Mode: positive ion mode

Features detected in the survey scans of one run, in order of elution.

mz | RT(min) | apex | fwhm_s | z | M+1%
145.958 | 14.71 | 2.7e1 | 13 | - | -
506.466 | 14.71 | 2.0e1 | 5 | - | -
608.597 | 14.71 | 1.8e1 | 7 | - | -
646.616 | 14.71 | 1.7e1 | 14 | - | -
223.989 | 14.72 | 3.0e1 | 8 | - | -
616.578 | 14.72 | 2.0e1 | 5 | - | -
632.615 | 14.72 | 1.8e1 | 6 | - | -
620.606 | 14.72 | 1.8e1 | 5 | - | -
110.015 | 14.73 | 1.5e1 | 7 | - | -
540.455 | 14.74 | 2.4e1 | 4 | - | -
290.607 | 14.74 | 2.0e1 | 6 | - | -
182.193 | 14.74 | 1.6e1 | 8 | - | -
492.458 | 14.74 | 1.5e1 | 6 | - | -
453.790 | 14.74 | 1.4e1 | 7 | - | -
312.261 | 14.75 | 2.7e1 | 2 | - | -
543.195 | 14.75 | 2.4e1 | 4 | - | -
606.598 | 14.75 | 2.0e1 | 6 | - | -
604.572 | 14.75 | 2.0e1 | 9 | - | -
596.604 | 14.75 | 1.6e1 | 6 | - | -
467.266 | 14.76 | 3.7e1 | 8 | - | -
506.264 | 14.76 | 3.4e1 | 6 | - | -
115.963 | 14.76 | 2.2e1 | 6 | - | -
466.434 | 14.76 | 2.0e1 | 4 | - | -
141.986 | 14.76 | 4.5e1 | 6 | - | -
540.194 | 14.76 | 4.3e1 | 7 | - | -
482.469 | 14.76 | 2.5e1 | 2 | - | -
538.187 | 14.76 | 1.5e1 | 8 | - | -
271.092 | 14.77 | 4.3e1 | 7 | - | -
504.459 | 14.77 | 1.9e1 | 5 | - | -
567.561 | 14.77 | 1.3e1 | 4 | - | -
270.597 | 14.78 | 3.0e1 | 13 | - | -
483.457 | 14.78 | 1.6e1 | 2 | - | -
380.326 | 14.78 | 1.6e1 | 6 | - | -
485.283 | 14.79 | 4.1e1 | 8 | 1 | 30
494.473 | 14.79 | 2.8e1 | 8 | - | -
142.989 | 14.79 | 2.0e1 | 3 | - | -
602.562 | 14.79 | 1.8e1 | 6 | - | -
354.336 | 14.80 | 5.1e1 | 5 | - | -
506.256 | 14.80 | 3.0e1 | 7 | - | -
290.611 | 14.80 | 2.9e1 | 6 | - | -
966.540 | 14.80 | 1.5e1 | 7 | - | -
483.266 | 14.81 | 3.8e1 | 2 | - | -
534.510 | 14.81 | 2.8e1 | 6 | - | -
520.486 | 14.81 | 2.7e1 | 6 | - | -
470.474 | 14.81 | 1.8e1 | 4 | - | -
648.648 | 14.81 | 1.7e1 | 3 | - | -
526.537 | 14.81 | 1.5e1 | 3 | - | -
468.442 | 14.81 | 2.6e1 | 8 | - | -
291.616 | 14.81 | 1.9e1 | 6 | - | -
637.310 | 14.81 | 1.7e1 | 4 | - | -
284.913 | 14.82 | 2.7e1 | 5 | - | -
687.115 | 14.83 | 2.4e1 | 9 | - | -
968.546 | 14.83 | 1.7e1 | 4 | - | -
518.461 | 14.83 | 1.3e1 | 5 | - | -
245.881 | 14.84 | 3.7e1 | 11 | - | -
433.239 | 14.84 | 2.6e1 | 13 | - | -
101.509 | 14.84 | 1.7e1 | 3 | - | -
584.486 | 14.84 | 1.6e1 | 5 | - | -
480.459 | 14.85 | 2.7e1 | 3 | - | -
291.606 | 14.85 | 2.0e1 | 6 | - | -
537.503 | 14.85 | 1.7e1 | 4 | - | -
302.979 | 14.86 | 4.5e1 | 8 | - | -
506.252 | 14.86 | 3.9e1 | 7 | - | -
508.482 | 14.86 | 3.8e1 | 2 | - | -
485.291 | 14.86 | 3.7e1 | 4 | - | -
552.544 | 14.86 | 2.7e1 | 8 | - | -
685.120 | 14.86 | 2.2e1 | 5 | - | -
554.560 | 14.86 | 2.1e1 | 3 | - | -
540.196 | 14.87 | 5.1e1 | 15 | - | -
449.260 | 14.87 | 4.5e1 | 8 | - | -
522.508 | 14.87 | 3.0e1 | 3 | - | -
580.581 | 14.87 | 2.6e1 | 2 | - | -
290.604 | 14.87 | 2.5e1 | 8 | - | -
578.197 | 14.87 | 2.3e1 | 8 | - | -
142.992 | 14.87 | 2.3e1 | 8 | - | -
560.518 | 14.87 | 2.0e1 | 7 | - | -
265.254 | 14.87 | 1.9e1 | 4 | - | -
536.183 | 14.87 | 1.7e1 | 5 | - | -
678.685 | 14.87 | 1.4e1 | 5 | - | -
143.961 | 14.87 | 7.2e1 | 25 | - | -
101.069 | 14.87 | 2.7e1 | 3 | - | -
618.592 | 14.87 | 2.4e1 | 5 | - | -
664.674 | 14.87 | 1.5e1 | 5 | - | -
522.494 | 14.89 | 3.7e1 | 9 | - | -
576.545 | 14.89 | 2.7e1 | 10 | - | -
271.097 | 14.90 | 5.1e1 | 12 | - | -
244.889 | 14.90 | 1.6e1 | 4 | - | -
546.499 | 14.91 | 2.7e1 | 3 | - | -
223.987 | 14.91 | 2.7e1 | 3 | - | -
568.579 | 14.91 | 2.4e1 | 4 | - | -
100.958 | 14.91 | 1.8e1 | 5 | - | -
485.287 | 14.92 | 4.8e1 | 9 | - | -
144.983 | 14.92 | 3.0e1 | 9 | - | -
562.531 | 14.92 | 2.8e1 | 4 | - | -
594.575 | 14.92 | 2.8e1 | 4 | - | -
676.664 | 14.92 | 1.6e1 | 5 | - | -
314.281 | 14.92 | 4.4e1 | 9 | - | -
525.498 | 14.92 | 1.7e1 | 3 | - | -
508.274 | 14.92 | 1.6e1 | 3 | - | -
510.499 | 14.93 | 3.9e1 | 4 | - | -
641.125 | 14.93 | 3.5e1 | 13 | - | -
450.289 | 14.93 | 1.9e1 | 4 | - | -
496.473 | 14.94 | 3.3e1 | 6 | - | -
620.614 | 14.94 | 3.1e1 | 4 | - | -
560.511 | 14.94 | 2.4e1 | 5 | - | -
512.523 | 14.94 | 2.0e1 | 8 | - | -
1021.449 | 14.94 | 1.9e1 | 13 | - | -
544.484 | 14.94 | 1.8e1 | 11 | - | -
495.470 | 14.94 | 1.3e1 | 6 | - | -
506.257 | 14.95 | 4.5e1 | 6 | - | -
528.323 | 14.95 | 2.6e1 | 7 | - | -
604.578 | 14.95 | 2.5e1 | 5 | - | -
492.442 | 14.95 | 2.1e1 | 10 | - | -
646.621 | 14.95 | 1.8e1 | 4 | - | -
660.634 | 14.95 | 1.7e1 | 5 | - | -
592.578 | 14.96 | 3.1e1 | 5 | - | -
577.548 | 14.96 | 1.7e1 | 4 | - | -
593.590 | 14.96 | 1.6e1 | 5 | - | -
117.957 | 14.96 | 1.4e1 | 4 | - | -
493.462 | 14.96 | 1.3e1 | 4 | - | -
468.274 | 14.96 | 1.3e1 | 4 | - | -
454.396 | 14.97 | 4.3e1 | 4 | - | -
399.395 | 14.97 | 3.8e1 | 2 | - | -
494.466 | 14.97 | 2.9e1 | 4 | - | -
101.010 | 14.97 | 2.8e1 | 6 | - | -
554.559 | 14.97 | 2.7e1 | 5 | - | -
537.181 | 14.97 | 2.4e1 | 5 | - | -
600.549 | 14.97 | 1.9e1 | 6 | - | -
583.596 | 14.97 | 1.7e1 | 4 | - | -
144.978 | 14.98 | 3.5e1 | 4 | - | -
291.610 | 14.98 | 2.2e1 | 4 | - | -
286.911 | 14.98 | 2.1e1 | 7 | - | -
520.488 | 14.98 | 3.7e1 | 5 | - | -
482.463 | 14.98 | 2.8e1 | 3 | - | -
588.537 | 14.98 | 2.6e1 | 4 | - | -
377.318 | 14.98 | 1.5e1 | 4 | - | -
228.194 | 14.98 | 1.5e1 | 3 | - | -
620.604 | 14.99 | 3.4e1 | 5 | - | -
483.269 | 14.99 | 3.3e1 | 11 | - | -
263.239 | 14.99 | 3.0e1 | 3 | - | -
634.632 | 14.99 | 2.7e1 | 4 | - | -
182.189 | 14.99 | 2.7e1 | 6 | - | -
632.618 | 14.99 | 2.6e1 | 6 | - | -
313.902 | 14.99 | 1.5e1 | 5 | - | -
641.106 | 15.00 | 3.5e1 | 8 | - | -
263.235 | 15.00 | 3.0e1 | 3 | - | -
270.605 | 15.00 | 2.7e1 | 3 | - | -
685.122 | 15.00 | 2.6e1 | 2 | - | -
630.591 | 15.00 | 2.3e1 | 10 | - | -
674.653 | 15.00 | 2.0e1 | 6 | - | -
339.157 | 15.01 | 5.8e1 | 4 | - | -
506.247 | 15.01 | 3.6e1 | 9 | - | -
580.570 | 15.01 | 3.1e1 | 3 | - | -
283.281 | 15.01 | 3.0e1 | 3 | - | -
521.232 | 15.01 | 2.2e1 | 8 | - | -
609.618 | 15.01 | 2.0e1 | 4 | - | -
658.613 | 15.01 | 2.0e1 | 8 | - | -
470.464 | 15.01 | 1.5e1 | 5 | - | -
495.476 | 15.01 | 1.4e1 | 6 | - | -
574.539 | 15.02 | 2.7e1 | 4 | - | -
578.197 | 15.02 | 2.5e1 | 6 | - | -
616.571 | 15.02 | 1.8e1 | 3 | - | -
186.980 | 15.03 | 5.0e1 | 5 | - | -
376.317 | 15.03 | 4.3e1 | 4 | - | -
399.396 | 15.03 | 2.6e1 | 3 | - | -
453.791 | 15.03 | 2.2e1 | 4 | - | -
563.539 | 15.03 | 2.1e1 | 5 | - | -
156.992 | 15.03 | 1.7e1 | 6 | - | -
965.537 | 15.03 | 1.6e1 | 7 | - | -
525.519 | 15.03 | 1.6e1 | 4 | - | -
509.489 | 15.03 | 1.4e1 | 9 | - | -
101.509 | 15.03 | 3.0e1 | 5 | - | -
542.563 | 15.03 | 1.9e1 | 3 | - | -
100.962 | 15.03 | 1.9e1 | 5 | - | -
543.201 | 15.04 | 4.7e1 | 11 | - | -
241.885 | 15.04 | 2.1e1 | 8 | - | -
124.964 | 15.04 | 1.6e1 | 5 | - | -
634.617 | 15.05 | 3.8e1 | 10 | - | -
618.587 | 15.05 | 3.5e1 | 6 | - | -
588.546 | 15.05 | 2.3e1 | 7 | - | -
117.961 | 15.05 | 2.3e1 | 6 | - | -
186.984 | 15.06 | 4.9e1 | 3 | - | -
142.993 | 15.06 | 3.2e1 | 6 | - | -
624.641 | 15.06 | 2.8e1 | 7 | - | -
535.503 | 15.06 | 2.0e1 | 11 | - | -
494.803 | 15.06 | 1.6e1 | 7 | - | -
576.541 | 15.07 | 4.1e1 | 4 | - | -
110.019 | 15.07 | 2.9e1 | 27 | - | -
146.979 | 15.07 | 2.0e1 | 4 | - | -
578.552 | 15.08 | 4.0e1 | 5 | - | -
622.616 | 15.08 | 2.9e1 | 12 | - | -
568.566 | 15.08 | 2.5e1 | 7 | - | -
283.274 | 15.08 | 2.1e1 | 4 | - | -
553.537 | 15.08 | 1.7e1 | 4 | - | -
167.986 | 15.08 | 1.7e1 | 6 | - | -
145.956 | 15.09 | 6.2e1 | 22 | - | -
485.280 | 15.09 | 4.6e1 | 4 | - | -
284.914 | 15.09 | 4.4e1 | 12 | - | -
566.558 | 15.09 | 4.3e1 | 8 | - | -
676.663 | 15.09 | 2.2e1 | 3 | - | -
525.524 | 15.09 | 1.7e1 | 2 | - | -
967.537 | 15.09 | 1.6e1 | 8 | - | -
510.493 | 15.09 | 3.6e1 | 6 | - | -
636.631 | 15.09 | 3.5e1 | 11 | - | -
646.615 | 15.09 | 2.3e1 | 7 | - | -
656.590 | 15.09 | 1.9e1 | 9 | - | -
658.629 | 15.09 | 1.9e1 | 6 | - | -
544.203 | 15.09 | 1.8e1 | 7 | - | -
291.271 | 15.10 | 5.1e1 | 5 | - | -
508.481 | 15.10 | 4.7e1 | 23 | - | -
508.273 | 15.10 | 3.6e1 | 9 | - | -
580.576 | 15.10 | 3.5e1 | 5 | - | -
546.505 | 15.10 | 3.1e1 | 5 | - | -
313.911 | 15.10 | 1.8e1 | 3 | - | -
569.577 | 15.10 | 1.3e1 | 8 | - | -
580.565 | 15.11 | 3.6e1 | 5 | - | -
592.588 | 15.11 | 3.5e1 | 5 | - | -
590.567 | 15.11 | 3.2e1 | 9 | - | -
650.650 | 15.11 | 2.2e1 | 7 | - | -
113.515 | 15.11 | 1.7e1 | 10 | - | -
1023.488 | 15.11 | 1.5e1 | 4 | - | -
486.309 | 15.11 | 1.4e1 | 5 | - | -
550.533 | 15.12 | 4.6e1 | 19 | - | -
520.483 | 15.12 | 3.5e1 | 4 | - | -
607.596 | 15.12 | 2.4e1 | 3 | - | -
480.455 | 15.12 | 2.0e1 | 4 | - | -
639.642 | 15.12 | 1.8e1 | 4 | - | -
564.543 | 15.13 | 5.0e1 | 13 | - | -
574.525 | 15.13 | 3.2e1 | 4 | - | -
621.610 | 15.13 | 2.6e1 | 4 | - | -
256.920 | 15.13 | 2.6e1 | 4 | - | -
591.561 | 15.13 | 2.4e1 | 8 | - | -
643.126 | 15.13 | 1.8e1 | 5 | - | -
700.677 | 15.13 | 1.4e1 | 4 | - | -
566.567 | 15.14 | 4.7e1 | 4 | - | -
590.554 | 15.14 | 3.5e1 | 4 | - | -
117.960 | 15.14 | 3.3e1 | 5 | - | -
560.504 | 15.14 | 2.8e1 | 5 | - | -
523.506 | 15.14 | 2.6e1 | 4 | - | -
631.598 | 15.14 | 1.6e1 | 4 | - | -
632.611 | 15.14 | 3.4e1 | 8 | - | -
114.016 | 15.14 | 3.2e1 | 16 | - | -
512.525 | 15.14 | 2.9e1 | 4 | - | -
506.256 | 15.14 | 2.7e1 | 8 | - | -
113.965 | 15.14 | 2.2e1 | 5 | - | -
586.526 | 15.14 | 2.1e1 | 3 | - | -
523.242 | 15.14 | 1.8e1 | 5 | - | -
661.653 | 15.14 | 1.8e1 | 4 | - | -
154.973 | 15.14 | 1.4e1 | 5 | - | -
620.614 | 15.15 | 3.1e1 | 7 | - | -
605.583 | 15.15 | 2.1e1 | 7 | - | -
101.967 | 15.15 | 1.7e1 | 13 | - | -
223.987 | 15.16 | 4.3e1 | 12 | - | -
468.440 | 15.16 | 2.4e1 | 6 | - | -
630.587 | 15.16 | 2.2e1 | 5 | - | -
158.963 | 15.16 | 1.7e1 | 2 | - | -
688.129 | 15.16 | 1.4e1 | 7 | - | -
483.470 | 15.16 | 1.3e1 | 5 | - | -
144.979 | 15.17 | 5.0e1 | 6 | - | -
485.282 | 15.17 | 4.6e1 | 6 | - | -
526.525 | 15.17 | 4.1e1 | 6 | - | -
576.553 | 15.17 | 4.0e1 | 5 | - | -
608.604 | 15.17 | 4.0e1 | 11 | - | -
650.639 | 15.17 | 3.0e1 | 5 | - | -
580.208 | 15.17 | 2.5e1 | 7 | - | -
651.643 | 15.17 | 2.1e1 | 6 | - | -
575.530 | 15.17 | 2.1e1 | 4 | - | -
542.551 | 15.17 | 1.5e1 | 5 | - | -
115.965 | 15.18 | 6.7e1 | 29 | - | -
182.963 | 15.18 | 6.7e1 | 17 | - | -
449.266 | 15.18 | 3.6e1 | 5 | - | -
146.981 | 15.18 | 2.2e1 | 6 | - | -
572.515 | 15.18 | 2.1e1 | 6 | - | -
558.499 | 15.18 | 2.0e1 | 5 | - | -
478.434 | 15.18 | 2.0e1 | 10 | - | -
653.674 | 15.18 | 1.3e1 | 8 | - | -
186.980 | 15.19 | 5.3e1 | 7 | - | -
538.530 | 15.19 | 5.0e1 | 14 | - | -
622.613 | 15.19 | 4.2e1 | 6 | 1 | 45
138.979 | 15.19 | 4.2e1 | 22 | - | -
100.960 | 15.19 | 2.5e1 | 8 | - | -
644.605 | 15.19 | 2.3e1 | 3 | 1 | 61
540.546 | 15.20 | 3.8e1 | 4 | - | -
483.278 | 15.20 | 1.4e1 | 3 | - | -
597.602 | 15.20 | 1.4e1 | 5 | - | -
100.012 | 15.20 | 7.2e1 | 40 | - | -
522.500 | 15.20 | 4.4e1 | 17 | - | -
581.589 | 15.20 | 2.7e1 | 10 | - | -
549.519 | 15.20 | 2.4e1 | 5 | - | -
687.127 | 15.20 | 2.3e1 | 3 | - | -
507.470 | 15.20 | 2.0e1 | 6 | - | -
167.989 | 15.20 | 1.8e1 | 5 | - | -
706.719 | 15.20 | 1.3e1 | 6 | - | -
510.501 | 15.21 | 5.5e1 | 10 | - | -
101.509 | 15.21 | 4.8e1 | 7 | - | -
142.993 | 15.21 | 4.1e1 | 5 | - | -
468.459 | 15.21 | 2.2e1 | 6 | - | -
165.992 | 15.22 | 4.9e1 | 18 | - | -
101.507 | 15.22 | 4.9e1 | 42 | - | -
566.555 | 15.22 | 4.8e1 | 9 | - | -
496.487 | 15.22 | 4.5e1 | 8 | - | -
678.675 | 15.22 | 2.8e1 | 10 | - | -
639.646 | 15.22 | 2.1e1 | 3 | - | -
684.648 | 15.22 | 1.6e1 | 4 | - | -
542.455 | 15.22 | 1.3e1 | 4 | - | -
560.516 | 15.23 | 3.3e1 | 2 | - | -
690.673 | 15.23 | 2.4e1 | 7 | - | -
641.128 | 15.23 | 2.1e1 | 4 | - | -
663.647 | 15.23 | 2.0e1 | 10 | - | -
137.968 | 15.23 | 1.5e1 | 4 | - | -
144.982 | 15.24 | 5.1e1 | 5 | - | -
482.460 | 15.24 | 3.1e1 | 7 | - | -
509.284 | 15.24 | 1.7e1 | 4 | - | -
357.261 | 15.24 | 1.6e1 | 4 | - | -
548.522 | 15.25 | 4.7e1 | 4 | 1 | 45
101.009 | 15.25 | 4.7e1 | 27 | - | -
594.595 | 15.25 | 4.6e1 | 8 | - | -
453.791 | 15.25 | 2.2e1 | 3 | - | -
541.565 | 15.25 | 1.7e1 | 7 | - | -
102.508 | 15.25 | 1.5e1 | 10 | - | -
314.276 | 15.25 | 5.7e1 | 11 | - | -
604.575 | 15.25 | 4.5e1 | 15 | - | -
634.619 | 15.25 | 4.3e1 | 4 | 1 | 51
605.568 | 15.25 | 2.4e1 | 4 | - | -
113.961 | 15.25 | 1.4e1 | 4 | - | -
113.515 | 15.25 | 1.4e1 | 6 | - | -
580.576 | 15.26 | 4.6e1 | 3 | - | -
142.988 | 15.26 | 4.3e1 | 15 | - | -
581.579 | 15.26 | 3.2e1 | 13 | - | -
114.014 | 15.26 | 2.7e1 | 29 | - | -
480.456 | 15.26 | 2.5e1 | 4 | - | -
338.342 | 15.26 | 2.5e1 | 4 | - | -
380.339 | 15.26 | 1.8e1 | 10 | - | -
185.984 | 15.26 | 1.4e1 | 6 | - | -
564.536 | 15.27 | 5.7e1 | 4 | - | -
508.268 | 15.27 | 4.7e1 | 4 | - | -
590.559 | 15.27 | 4.6e1 | 3 | - | -
624.634 | 15.27 | 3.6e1 | 5 | - | -
648.643 | 15.27 | 3.5e1 | 2 | - | -
506.468 | 15.27 | 3.2e1 | 9 | - | -
100.960 | 15.27 | 2.9e1 | 22 | - | -
509.493 | 15.27 | 2.1e1 | 4 | - | -
284.911 | 15.28 | 5.5e1 | 16 | - | -
467.272 | 15.28 | 4.9e1 | 6 | - | -
574.526 | 15.28 | 3.9e1 | 6 | - | -
543.193 | 15.28 | 3.9e1 | 3 | - | -
589.233 | 15.28 | 3.4e1 | 4 | - | -
497.483 | 15.28 | 2.5e1 | 6 | - | -
518.467 | 15.28 | 2.0e1 | 6 | - | -
629.567 | 15.28 | 1.7e1 | 4 | - | -
186.978 | 15.29 | 5.3e1 | 4 | - | -
548.514 | 15.29 | 5.1e1 | 5 | - | -
145.957 | 15.29 | 5.1e1 | 10 | - | -
485.292 | 15.29 | 4.8e1 | 5 | 1 | 29
618.594 | 15.29 | 4.2e1 | 9 | - | -
646.622 | 15.29 | 3.5e1 | 7 | - | -
542.206 | 15.29 | 2.9e1 | 6 | - | -
969.560 | 15.29 | 2.2e1 | 6 | - | -
523.248 | 15.29 | 2.0e1 | 9 | - | -
385.290 | 15.29 | 1.8e1 | 3 | - | -
529.248 | 15.29 | 1.8e1 | 4 | - | -
158.968 | 15.29 | 1.7e1 | 6 | - | -
241.882 | 15.29 | 1.7e1 | 3 | - | -
570.463 | 15.29 | 1.6e1 | 5 | - | -
467.282 | 15.30 | 5.2e1 | 6 | - | -
620.609 | 15.30 | 4.9e1 | 6 | - | -
146.982 | 15.30 | 3.0e1 | 8 | - | -
690.692 | 15.30 | 2.1e1 | 7 | - | -
102.126 | 15.30 | 1.5e1 | 11 | - | -
584.467 | 15.30 | 1.3e1 | 4 | - | -
546.500 | 15.31 | 4.2e1 | 9 | - | -
656.600 | 15.31 | 2.1e1 | 8 | - | -
702.678 | 15.31 | 2.1e1 | 5 | - | -
625.645 | 15.31 | 1.7e1 | 4 | - | -
519.460 | 15.31 | 1.5e1 | 9 | - | -
522.503 | 15.31 | 5.3e1 | 4 | - | -
556.174 | 15.31 | 4.5e1 | 4 | - | -
526.525 | 15.31 | 3.8e1 | 6 | - | -
596.612 | 15.31 | 3.8e1 | 8 | - | -
482.472 | 15.31 | 3.5e1 | 4 | - | -
614.545 | 15.31 | 2.8e1 | 6 | - | -
635.608 | 15.31 | 1.9e1 | 5 | - | -
610.622 | 15.32 | 3.6e1 | 6 | - | -
607.581 | 15.32 | 3.1e1 | 7 | - | -
523.514 | 15.32 | 2.7e1 | 4 | - | -
535.499 | 15.32 | 2.5e1 | 6 | - | -
521.133 | 15.32 | 2.3e1 | 3 | - | -
156.991 | 15.32 | 2.0e1 | 8 | - | -
712.657 | 15.32 | 1.8e1 | 7 | - | -
716.702 | 15.32 | 1.7e1 | 8 | - | -
687.133 | 15.32 | 1.5e1 | 4 | - | -
520.480 | 15.33 | 4.1e1 | 7 | 1 | 48
644.604 | 15.33 | 3.4e1 | 6 | - | -
494.804 | 15.33 | 1.9e1 | 4 | - | -
336.311 | 15.33 | 1.5e1 | 5 | - | -
594.596 | 15.34 | 6.0e1 | 4 | - | -
560.517 | 15.34 | 4.3e1 | 10 | - | -
543.201 | 15.34 | 4.1e1 | 7 | - | -
498.503 | 15.34 | 3.5e1 | 5 | - | -
525.527 | 15.34 | 2.5e1 | 8 | - | -
